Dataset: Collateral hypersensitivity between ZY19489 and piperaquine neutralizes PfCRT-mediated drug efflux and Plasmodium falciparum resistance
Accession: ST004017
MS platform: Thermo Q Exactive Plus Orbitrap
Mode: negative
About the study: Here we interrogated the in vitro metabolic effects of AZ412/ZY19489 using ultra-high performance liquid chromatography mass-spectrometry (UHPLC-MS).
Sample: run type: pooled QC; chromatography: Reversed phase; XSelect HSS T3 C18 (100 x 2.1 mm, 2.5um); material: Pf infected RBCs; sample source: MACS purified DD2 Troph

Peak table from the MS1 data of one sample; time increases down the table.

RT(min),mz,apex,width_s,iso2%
20.23,635.549,1.5e5,5,-
20.23,305.049,9.0e4,38,-
20.23,311.198,7.8e4,4,-
20.23,389.252,7.7e4,3,-
20.23,336.177,7.4e4,5,-
20.23,473.303,7.2e4,17,-
20.23,341.318,6.2e5,13,-
20.23,354.266,4.3e5,7,-
20.23,440.258,1.9e5,15,-
20.23,364.261,1.5e5,6,-
20.23,447.287,1.4e5,59,-
20.23,514.336,1.1e5,5,-
20.23,377.295,9.4e4,13,-
20.23,493.402,8.4e4,21,-
20.23,387.266,6.8e4,8,-
20.23,442.255,6.7e4,20,-
20.23,415.355,6.6e4,7,-
20.24,427.282,5.7e5,11,-
20.24,477.353,4.0e5,5,-
20.24,515.332,3.1e5,4,-
20.24,433.346,2.2e5,7,-
20.24,254.249,1.3e5,6,-
20.24,497.396,1.1e5,12,-
20.24,255.197,8.8e4,13,-
20.24,443.277,7.1e4,3,-
20.24,265.030,6.6e4,26,-
20.24,416.302,6.4e4,4,-
20.25,262.181,6.3e5,5,-
20.25,265.181,4.7e5,5,-
20.25,337.287,3.2e5,5,-
20.25,476.357,2.0e5,5,-
20.25,278.148,1.2e5,7,-
20.25,546.428,7.1e4,2,-
20.26,654.544,5.0e5,4,-
20.26,296.223,2.8e5,14,-
20.26,373.263,2.4e5,6,-
20.26,376.250,2.2e5,15,-
20.26,264.164,1.9e5,5,-
20.26,257.176,9.6e4,5,-
20.26,692.523,9.4e4,3,-
20.26,298.158,8.6e4,3,-
20.26,375.260,8.1e4,3,-
20.26,405.234,7.5e4,3,-
20.26,373.244,7.3e4,2,-
20.26,419.233,7.2e4,6,-
20.26,420.295,7.0e4,17,-
20.26,449.339,6.5e4,3,-
20.27,567.438,1.3e5,5,-
20.28,337.208,5.3e5,6,-
20.28,451.318,3.1e5,28,-
20.28,509.360,2.5e5,6,-
20.28,371.248,2.1e5,7,-
20.28,565.423,2.1e5,3,-
20.28,315.229,1.7e5,7,-
20.28,351.206,1.5e5,6,-
20.28,427.274,1.2e5,5,-
20.28,513.391,1.1e5,4,-
20.28,304.169,1.1e5,4,-
20.28,448.308,9.4e4,6,-
20.28,313.079,9.3e4,3,-
20.28,419.269,7.9e4,4,-
20.28,375.250,7.1e4,5,-
20.28,416.245,7.0e4,11,-
20.28,275.058,6.7e4,9,-
20.29,328.250,3.3e5,15,-
20.29,425.258,2.3e5,8,36
20.29,320.307,1.5e5,5,-
20.29,333.232,1.2e5,15,-
20.29,345.203,1.0e5,3,-
20.29,498.290,1.0e5,4,-
20.29,269.212,9.1e4,5,-
20.29,362.230,9.1e4,4,-
20.29,391.297,8.7e4,8,-
20.29,495.308,8.3e4,57,-
20.30,439.355,3.5e5,9,-
20.30,288.218,3.2e5,6,-
20.30,321.204,1.3e5,9,-
20.30,491.313,1.3e5,61,-
20.30,562.423,9.2e4,4,-
20.30,380.329,8.2e4,4,-
20.30,447.336,7.6e4,6,-
20.30,440.302,6.7e4,4,-
20.30,436.319,6.5e4,6,-
20.31,372.287,4.0e5,6,-
20.31,465.370,3.4e5,5,-
20.31,405.277,3.1e5,28,-
20.31,467.313,2.3e5,25,-
20.31,365.318,1.6e5,5,-
20.31,351.302,1.2e5,5,-
20.31,344.200,1.0e5,5,-
20.31,454.354,9.4e4,5,-
20.31,486.392,9.1e4,14,-
20.31,350.217,8.1e4,4,-
20.31,366.277,7.7e4,9,-
20.31,331.217,7.5e4,3,-
20.31,331.233,7.4e4,7,-
20.31,527.407,7.2e4,2,-
20.31,386.235,6.7e4,3,-
20.31,417.253,6.7e4,6,-
20.31,327.266,6.7e4,6,-
20.31,426.298,6.4e4,16,-
20.31,277.050,6.4e4,6,-
20.32,322.197,2.5e5,9,-
20.32,335.234,2.3e5,6,-
20.32,295.239,2.2e5,5,-
20.32,431.292,1.6e5,21,-
20.32,388.227,1.4e5,16,-
20.32,411.360,1.3e5,10,-
20.32,415.282,1.3e5,60,-
20.32,327.218,9.7e4,6,-
20.32,342.265,9.0e4,6,-
20.32,430.281,8.0e4,4,-
20.32,459.288,8.0e4,50,-
20.32,408.295,7.1e4,7,-
20.32,338.198,7.0e4,5,-
20.32,466.293,6.9e4,4,-
20.32,317.140,6.8e4,3,-
20.33,401.258,6.0e5,6,32
20.33,644.961,4.6e5,5,-
20.33,258.198,2.6e5,5,-
20.33,439.274,2.6e5,6,36
20.33,432.276,1.8e5,7,-
20.33,436.271,1.7e5,62,-
20.33,443.269,1.3e5,10,-
20.33,334.216,1.2e5,5,-
20.33,349.222,1.1e5,11,-
20.33,350.307,1.0e5,3,-
20.33,273.227,8.1e4,3,-
20.33,432.301,7.6e4,7,-
20.33,455.277,7.4e4,5,-
20.33,367.297,7.2e4,9,-
20.33,398.311,7.0e4,5,-
20.33,274.145,6.9e4,4,-
20.33,313.214,6.3e4,5,-
20.34,479.386,3.8e5,7,-
20.34,408.324,1.1e5,7,-
20.34,428.277,7.2e4,6,-
20.35,264.197,4.7e5,13,-
20.35,365.281,3.6e5,13,-
20.35,358.239,1.4e5,7,-
20.35,616.545,1.3e5,6,-
20.35,511.376,7.7e4,9,-
20.35,337.323,6.8e4,6,-
20.35,393.248,6.5e4,4,-
20.36,368.200,2.6e5,5,34
20.36,398.234,1.5e5,5,-
20.36,397.237,8.9e4,3,-
20.36,373.250,7.5e4,8,-
20.36,377.281,7.0e4,30,-
20.36,398.219,6.9e4,2,-
20.36,415.261,6.6e4,41,-
20.37,571.166,1.9e5,5,-
20.37,416.264,8.5e4,5,-
20.37,495.381,8.1e4,28,-
20.38,310.239,5.0e5,6,-
20.38,464.302,4.5e5,6,29
20.38,294.208,3.1e5,6,-
20.38,281.224,2.9e5,6,-
20.38,338.271,2.7e5,9,-
20.38,291.161,2.2e5,6,-
20.38,263.166,2.0e5,6,-
20.38,492.406,1.8e5,14,-
20.38,313.239,1.1e5,10,-
20.38,268.228,8.2e4,5,-
20.38,383.264,8.2e4,19,-
20.38,323.271,7.3e4,3,-
20.38,265.192,6.5e4,6,-
20.39,465.298,5.0e5,7,-
20.39,453.298,3.6e5,9,-
20.39,294.244,2.4e5,5,-
20.39,361.250,1.8e5,10,-
20.39,445.321,1.7e5,9,-
20.39,285.207,1.7e5,6,-
20.39,329.281,1.5e5,14,-
20.39,429.253,1.2e5,11,-
20.39,426.323,9.9e4,7,-
20.39,367.213,8.9e4,3,-
20.39,452.322,8.3e4,21,-
20.39,407.329,8.2e4,16,-
20.39,441.253,8.1e4,10,-
20.39,333.255,7.6e4,27,-
20.40,390.243,7.5e4,15,-
20.40,254.249,6.9e4,4,-
20.41,760.515,2.2e5,76,-
20.41,429.370,2.0e5,10,-
20.41,484.376,1.9e5,5,-
20.41,377.258,1.7e5,8,-
20.41,434.292,1.4e5,7,-
20.41,378.266,1.3e5,10,-
20.41,460.332,1.1e5,5,-
20.41,306.185,8.0e4,3,-
20.41,433.321,7.8e4,5,-
20.41,275.166,7.6e4,3,-
20.41,307.203,7.2e4,5,-
20.41,386.292,6.7e4,5,-
20.41,442.293,6.6e4,5,-
20.41,395.328,6.5e4,15,-
20.42,448.308,4.3e5,5,-
20.42,332.200,2.6e5,5,-
20.42,370.344,1.5e5,5,-
20.42,556.470,1.4e5,7,-
20.42,508.412,9.7e4,5,-
20.42,458.268,8.9e4,4,-
20.42,431.305,8.8e4,7,-
20.42,482.360,7.9e4,7,-
20.42,334.198,7.8e4,3,-
20.42,286.239,7.7e4,11,-
20.42,497.324,7.5e4,63,-
20.42,482.313,7.2e4,3,-
20.43,407.250,7.4e4,6,-
20.44,387.243,6.1e5,11,31
20.44,465.370,4.5e5,6,-
20.44,405.253,2.8e5,8,-
20.44,380.292,1.3e5,7,-
20.44,473.125,9.8e4,3,-
20.44,482.332,6.8e4,4,-
20.44,370.264,6.1e5,5,42
20.44,455.423,4.8e5,13,-
20.44,413.104,3.8e5,5,-
20.44,412.271,3.8e5,7,-
20.44,446.292,2.9e5,9,-
20.44,424.344,2.5e5,7,-
20.44,277.229,1.8e5,5,-
20.44,386.271,1.2e5,9,-
20.44,334.287,1.1e5,6,-
20.44,447.336,9.1e4,7,-
20.44,422.248,8.2e4,5,-
20.44,330.265,7.9e4,5,-
20.44,339.302,7.7e4,7,-
20.44,343.297,6.5e4,5,-
20.45,408.276,4.8e5,7,-
20.45,407.281,2.3e5,5,-
20.45,434.255,1.7e5,7,-
20.45,414.242,1.4e5,8,-
20.45,257.213,9.7e4,7,-
20.45,487.319,9.2e4,53,-
20.45,268.156,7.6e4,17,-
20.45,612.569,6.6e4,5,-
20.46,376.233,4.4e5,5,-
20.46,390.266,3.2e5,13,-
20.46,467.302,1.0e5,3,-
20.46,425.275,9.9e4,9,-
20.46,492.334,9.8e4,5,-
20.46,398.211,9.3e4,7,-
20.46,484.449,8.5e4,6,-
20.46,400.227,7.7e4,7,-
20.46,462.287,6.7e4,64,-
20.47,302.190,2.6e5,5,41
20.47,537.428,2.6e5,5,-
20.47,345.232,2.5e5,5,-
20.47,347.211,2.3e5,5,-
20.47,341.282,1.0e5,13,-
20.47,267.216,9.2e4,6,-
20.47,471.300,8.2e4,10,-
20.47,388.282,8.1e4,3,-
20.47,485.279,7.0e4,4,-
20.47,382.280,6.7e4,4,-
20.47,349.208,6.6e4,3,-
20.48,426.242,2.5e5,6,31
20.48,309.255,2.4e5,5,-
20.48,375.236,2.2e5,5,-
20.48,308.200,2.0e5,6,-
20.48,473.279,1.0e5,10,-
20.48,417.253,1.0e5,10,-
20.48,347.229,8.3e4,3,-
20.48,509.324,7.6e4,36,-
20.48,497.397,6.7e4,13,-
20.48,310.197,6.6e4,2,-
20.49,375.266,5.8e5,5,-
20.49,424.271,3.9e5,8,-
20.49,385.344,2.2e5,9,-
20.49,466.293,1.8e5,6,-
20.49,399.360,7.2e4,9,-
20.49,381.240,7.2e4,5,-
20.49,358.216,6.8e4,4,-
20.49,398.311,6.6e4,10,-
20.50,569.546,3.7e5,8,-
20.50,461.303,3.5e5,8,-
20.50,416.277,3.1e5,6,-
20.50,403.297,2.6e5,7,-
20.50,383.329,1.5e5,6,-
20.50,505.329,1.4e5,55,-
20.50,529.348,1.3e5,5,-
20.50,401.266,1.1e5,10,-
20.50,387.266,8.0e4,11,-
20.50,624.497,6.8e4,2,-
20.50,267.197,6.3e4,3,-
20.52,630.560,1.0e5,7,-
20.52,417.290,8.6e4,8,-
20.52,473.303,7.6e4,34,-
20.52,442.337,7.0e4,9,-
20.53,437.339,2.6e5,6,-
20.53,277.181,1.5e5,6,-
20.53,474.263,1.4e5,8,-
20.53,392.259,1.2e5,9,-
20.53,554.455,1.1e5,14,-
20.53,443.313,1.1e5,44,-
20.53,473.396,9.4e4,7,-
20.53,346.224,8.9e4,5,-
20.53,416.266,8.5e4,7,-
20.53,372.295,7.4e4,12,-
20.53,419.256,6.6e4,3,-
20.53,312.255,6.4e4,5,-
20.54,334.239,5.7e5,10,-
20.54,443.386,2.6e5,6,-
20.54,398.255,2.4e5,10,-
20.54,413.375,1.8e5,7,-
20.54,305.176,1.7e5,4,-
20.54,360.219,1.6e5,7,-
20.54,495.454,1.3e5,14,-
20.54,407.269,1.3e5,12,-
20.54,410.303,8.5e4,12,-
20.54,449.352,8.4e4,7,-
20.54,384.232,7.6e4,5,-
20.55,416.302,1.9e5,6,-
20.55,445.321,1.4e5,6,-
20.55,398.275,8.4e4,16,-
20.55,466.318,7.7e4,20,-
20.55,433.248,7.3e4,4,-
20.56,436.319,7.9e4,16,-
20.57,297.255,1.1e5,6,-
20.57,525.428,8.5e4,12,-
20.58,262.182,4.0e5,6,-
20.58,466.366,2.7e5,6,-
20.58,333.232,2.2e5,6,-
20.58,335.229,8.5e4,4,-
20.58,257.166,8.1e4,5,-
20.58,423.295,7.3e4,21,-
20.58,544.470,6.4e4,9,-
20.59,465.334,4.4e5,10,-
20.59,307.159,4.3e5,5,-
20.59,385.272,4.0e5,8,-
20.59,408.259,1.2e5,5,-
20.59,457.329,9.4e4,49,-
20.60,375.243,4.4e5,6,34
20.60,420.276,3.7e5,23,-
20.60,339.266,2.1e5,7,-
20.60,694.958,9.6e4,3,-
20.61,298.239,2.1e5,8,-
20.61,441.290,1.9e5,6,-
20.61,315.255,1.2e5,5,-
20.61,417.298,9.6e4,21,-
20.61,444.309,7.8e4,19,-
20.61,370.216,6.9e4,6,-
20.61,277.050,6.6e4,11,-
20.62,465.298,5.5e5,5,-
20.62,335.211,3.6e5,6,-
20.62,336.255,3.3e5,12,-
20.62,422.340,2.8e5,5,-
20.62,469.402,2.6e5,12,-
20.62,422.292,2.6e5,24,-
20.62,441.407,1.9e5,16,-
20.62,458.269,1.4e5,8,-
20.62,441.253,1.2e5,8,-
20.62,375.279,1.1e5,9,-
20.62,337.209,1.1e5,6,-
20.62,482.313,1.0e5,6,-
20.62,364.262,8.2e4,5,-
20.62,425.259,7.5e4,3,-
20.63,414.334,1.1e5,5,-
20.63,508.412,8.3e4,5,-
20.63,300.238,6.5e4,4,-
20.63,331.240,6.4e4,15,-
20.64,297.153,5.2e5,7,-
20.64,456.253,9.1e4,29,-
20.64,324.255,8.1e4,25,-
20.64,552.475,7.8e4,10,-
20.64,428.239,6.9e4,5,-
20.64,433.321,6.3e4,7,-
20.65,405.313,2.1e5,9,-
20.65,328.286,2.0e5,8,-
20.65,494.397,1.5e5,9,-
20.65,380.293,8.2e4,6,-
20.65,295.239,6.9e4,9,-
20.65,257.213,6.8e4,8,-
20.65,429.277,6.6e4,42,-
20.65,482.397,6.4e4,5,-
20.66,464.302,4.8e5,6,-
20.66,554.527,3.3e5,6,-
20.66,374.234,2.3e5,6,-
20.66,467.277,2.1e5,5,-
20.66,372.276,1.4e5,12,-
20.66,491.350,1.2e5,63,-
20.66,352.214,8.9e4,5,-
20.66,410.365,7.7e4,10,-
20.66,375.230,6.4e4,4,-
20.67,266.213,4.9e5,10,-
20.67,368.245,4.9e5,6,-
20.67,423.287,2.4e5,64,-
20.67,267.197,1.0e5,6,-
20.67,451.290,6.3e4,12,-
20.68,254.249,2.4e5,5,-
20.68,254.177,2.0e5,6,-
20.68,363.266,1.4e5,60,-
20.68,537.391,1.1e5,8,-
20.68,507.344,9.6e4,95,-
20.69,378.229,4.2e5,11,-
20.69,441.370,2.3e5,11,-
20.69,373.263,1.2e5,6,-
20.69,313.182,1.1e5,5,-
